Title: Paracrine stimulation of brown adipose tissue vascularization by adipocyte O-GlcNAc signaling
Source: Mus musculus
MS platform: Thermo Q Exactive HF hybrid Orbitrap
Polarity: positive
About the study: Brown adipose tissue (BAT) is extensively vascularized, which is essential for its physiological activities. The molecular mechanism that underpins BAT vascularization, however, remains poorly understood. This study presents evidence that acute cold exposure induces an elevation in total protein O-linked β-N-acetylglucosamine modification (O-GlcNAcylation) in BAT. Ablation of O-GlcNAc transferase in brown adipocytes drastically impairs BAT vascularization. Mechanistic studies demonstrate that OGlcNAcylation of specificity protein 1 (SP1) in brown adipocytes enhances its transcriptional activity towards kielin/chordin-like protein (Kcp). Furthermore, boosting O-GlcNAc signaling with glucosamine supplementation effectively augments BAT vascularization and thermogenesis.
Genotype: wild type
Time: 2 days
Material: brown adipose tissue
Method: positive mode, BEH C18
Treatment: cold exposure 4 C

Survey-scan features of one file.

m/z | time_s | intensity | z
118.0864 | 6 | 2.7e6 | -
113.9639 | 6 | 2.5e6 | -
143.9591 | 8 | 9.3e5 | -
128.9509 | 9 | 4.3e6 | -
118.0865 | 9 | 2.6e6 | -
158.9616 | 10 | 1.6e6 | -
128.9509 | 11 | 4.2e6 | -
143.9592 | 12 | 9.2e5 | -
190.9878 | 13 | 1.7e6 | -
163.9768 | 13 | 1.2e6 | -
149.9612 | 13 | 1.0e6 | -
118.0864 | 15 | 2.6e6 | -
128.9509 | 17 | 4.4e6 | -
190.9878 | 19 | 1.6e6 | -
149.9612 | 19 | 9.9e5 | -
128.9509 | 19 | 4.3e6 | -
158.9616 | 21 | 1.8e6 | -
113.9639 | 22 | 2.3e6 | -
170.9819 | 24 | 9.9e5 | -
149.9612 | 24 | 9.7e5 | -
118.0864 | 25 | 2.6e6 | -
163.9768 | 25 | 1.0e6 | -
113.9639 | 25 | 2.5e6 | -
114.9717 | 25 | 2.0e6 | -
128.9509 | 26 | 4.4e6 | -
158.9616 | 26 | 1.7e6 | -
161.9698 | 26 | 6.2e5 | -
128.0192 | 30 | 1.5e6 | -
110.0086 | 30 | 1.1e6 | -
130.0169 | 31 | 2.1e6 | -
112.0062 | 31 | 2.0e6 | 1
101.0084 | 31 | 1.9e6 | -
111.0095 | 31 | 1.9e6 | -
86.9927 | 31 | 1.9e6 | -
146.1653 | 31 | 4.2e5 | -
126.1028 | 32 | 3.9e6 | -
133.0347 | 32 | 1.4e6 | 1
160.0456 | 32 | 4.2e5 | -
202.6290 | 32 | 3.4e5 | -
132.9983 | 32 | 4.1e6 | 1
114.9877 | 32 | 3.6e6 | 1
156.0143 | 32 | 3.2e6 | 1
147.1125 | 32 | 3.1e6 | -
125.9864 | 32 | 2.2e6 | 1
147.0140 | 32 | 2.1e6 | 1
120.0198 | 32 | 1.6e6 | 1
143.9592 | 32 | 1.4e6 | -
146.0300 | 32 | 1.4e6 | 1
87.9936 | 32 | 1.4e6 | 1
218.9837 | 32 | 1.3e6 | 1
102.0093 | 32 | 1.3e6 | 1
200.9732 | 32 | 1.3e6 | 1
143.0359 | 32 | 1.1e6 | 1
82.0139 | 32 | 1.1e6 | 1
90.5260 | 32 | 9.9e5 | -
82.5372 | 32 | 9.7e5 | -
152.0362 | 32 | 9.7e5 | -
100.0245 | 32 | 8.7e5 | -
174.0249 | 32 | 7.0e5 | -
137.0296 | 32 | 6.4e5 | -
115.9885 | 32 | 5.4e5 | -
133.9991 | 32 | 5.1e5 | -
165.0246 | 32 | 4.9e5 | -
161.0296 | 32 | 4.8e5 | 1
200.1032 | 32 | 4.5e5 | 2
182.9625 | 32 | 4.3e5 | 1
130.9653 | 32 | 4.1e5 | -
157.0151 | 32 | 3.8e5 | -
79.0179 | 32 | 3.8e5 | -
235.9465 | 32 | 3.8e5 | -
223.9891 | 32 | 3.6e5 | -
70.9798 | 32 | 3.4e5 | -
84.9598 | 33 | 3.7e6 | -
95.0605 | 33 | 2.1e6 | 1
232.9993 | 33 | 8.2e5 | 1
102.9704 | 33 | 5.8e5 | -
241.9996 | 33 | 5.6e5 | 1
148.1162 | 34 | 4.0e6 | 1
84.0809 | 34 | 1.9e6 | -
129.1023 | 34 | 1.2e6 | -
129.5762 | 34 | 1.1e6 | -
109.0762 | 34 | 1.0e6 | 1
191.1392 | 34 | 7.8e5 | -
133.0972 | 34 | 6.0e5 | -
270.1196 | 34 | 4.1e5 | -
215.0878 | 34 | 1.4e6 | -
140.0683 | 34 | 6.3e5 | -
147.1164 | 34 | 3.7e5 | -
169.0949 | 35 | 4.5e6 | 1
191.0768 | 35 | 3.2e6 | 1
178.0588 | 35 | 1.8e6 | 1
204.9572 | 35 | 1.4e6 | -
288.9182 | 35 | 1.1e6 | -
272.9443 | 35 | 9.5e5 | -
259.0640 | 35 | 9.3e5 | -
327.0512 | 35 | 8.3e5 | -
304.8918 | 35 | 7.3e5 | -
104.1067 | 35 | 6.2e5 | -
440.8670 | 35 | 5.3e5 | -
239.1503 | 35 | 4.6e5 | -
320.8655 | 35 | 4.4e5 | -
220.9310 | 35 | 3.8e5 | -
207.0508 | 35 | 3.5e6 | 1
189.1599 | 35 | 3.4e6 | 1
235.0568 | 35 | 2.6e6 | 1
246.1811 | 35 | 2.0e6 | 1
343.0252 | 35 | 2.0e6 | 1
362.9261 | 35 | 1.4e6 | -
185.0689 | 35 | 1.2e6 | -
200.0408 | 35 | 9.1e5 | -
562.9616 | 35 | 5.6e5 | -
650.8501 | 35 | 4.9e5 | -
161.1286 | 35 | 4.6e5 | -
268.1630 | 35 | 3.2e5 | -
378.9000 | 36 | 4.8e6 | 1
158.9642 | 36 | 4.1e6 | -
446.8876 | 36 | 3.3e6 | 1
358.9991 | 36 | 1.5e6 | -
223.0246 | 36 | 1.4e6 | -
514.8756 | 36 | 1.4e6 | -
294.9387 | 36 | 1.3e6 | -
666.8241 | 36 | 1.0e6 | -
430.9136 | 36 | 7.9e5 | -
582.8627 | 36 | 7.9e5 | -
818.7728 | 36 | 6.9e5 | -
578.9359 | 36 | 4.9e5 | -
374.9731 | 36 | 4.7e5 | -
108.9488 | 36 | 4.7e5 | -
802.7986 | 36 | 4.7e5 | -
195.1606 | 36 | 4.0e5 | -
510.9487 | 36 | 3.9e5 | -
498.9015 | 36 | 3.6e5 | -
718.8374 | 36 | 3.5e5 | -
426.8219 | 36 | 4.6e6 | 1
546.8237 | 36 | 4.0e6 | 1
562.7969 | 36 | 3.0e6 | -
530.8496 | 36 | 2.9e6 | 1
614.8099 | 36 | 2.6e6 | 1
358.8343 | 36 | 2.6e6 | -
292.8451 | 36 | 2.4e6 | -
251.0306 | 36 | 2.4e6 | -
630.7840 | 36 | 2.1e6 | -
510.7838 | 36 | 1.9e6 | -
598.8369 | 36 | 1.9e6 | -
682.7971 | 36 | 1.8e6 | 1
208.8841 | 36 | 1.6e6 | -
698.7713 | 36 | 1.6e6 | 1
216.0146 | 36 | 1.5e6 | -
84.9113 | 36 | 1.5e6 | -
766.7584 | 36 | 1.5e6 | -
219.0829 | 36 | 1.5e6 | -
496.8076 | 36 | 1.3e6 | -
578.7711 | 36 | 1.3e6 | -
750.7842 | 36 | 1.3e6 | 1
284.1369 | 36 | 1.1e6 | -
442.7960 | 36 | 9.9e5 | -
646.7582 | 36 | 9.6e5 | -
782.7324 | 36 | 9.3e5 | -
734.8112 | 36 | 9.0e5 | -
834.7466 | 36 | 8.8e5 | -
714.7455 | 36 | 8.4e5 | -
86.9087 | 36 | 7.9e5 | -
360.8326 | 36 | 7.7e5 | -
564.7947 | 36 | 7.7e5 | -
371.0313 | 36 | 7.7e5 | -
850.7197 | 36 | 7.6e5 | -
512.7818 | 36 | 7.5e5 | -
387.0053 | 36 | 6.6e5 | -
367.9631 | 36 | 6.5e5 | -
231.9885 | 36 | 5.8e5 | -
902.7338 | 36 | 5.8e5 | -
351.9891 | 36 | 5.6e5 | -
632.7820 | 36 | 5.4e5 | -
176.9362 | 36 | 5.3e5 | -
278.8693 | 36 | 5.2e5 | -
303.0439 | 36 | 5.0e5 | -
768.7567 | 36 | 4.4e5 | -
444.7939 | 36 | 3.8e5 | -
580.7689 | 36 | 3.6e5 | -
284.0018 | 36 | 3.6e5 | -
918.7081 | 36 | 3.6e5 | -
886.7596 | 36 | 3.5e5 | -
352.1242 | 36 | 3.5e5 | -
339.1079 | 36 | 3.2e5 | -
197.1011 | 37 | 2.7e6 | 1
319.0178 | 37 | 4.9e5 | -
215.0730 | 37 | 4.5e5 | -
253.0287 | 37 | 4.0e5 | -
237.0548 | 37 | 3.4e5 | -
123.5943 | 37 | 3.4e6 | 3
124.0960 | 37 | 4.0e5 | -
229.1547 | 37 | 3.9e5 | -
155.0428 | 38 | 4.1e6 | -
222.0292 | 38 | 3.9e6 | -
122.0713 | 38 | 2.8e6 | -
171.0168 | 38 | 2.0e6 | -
105.1041 | 38 | 1.6e6 | -
110.0714 | 38 | 1.6e6 | -
189.1348 | 38 | 1.1e6 | -
176.1161 | 38 | 1.0e6 | -
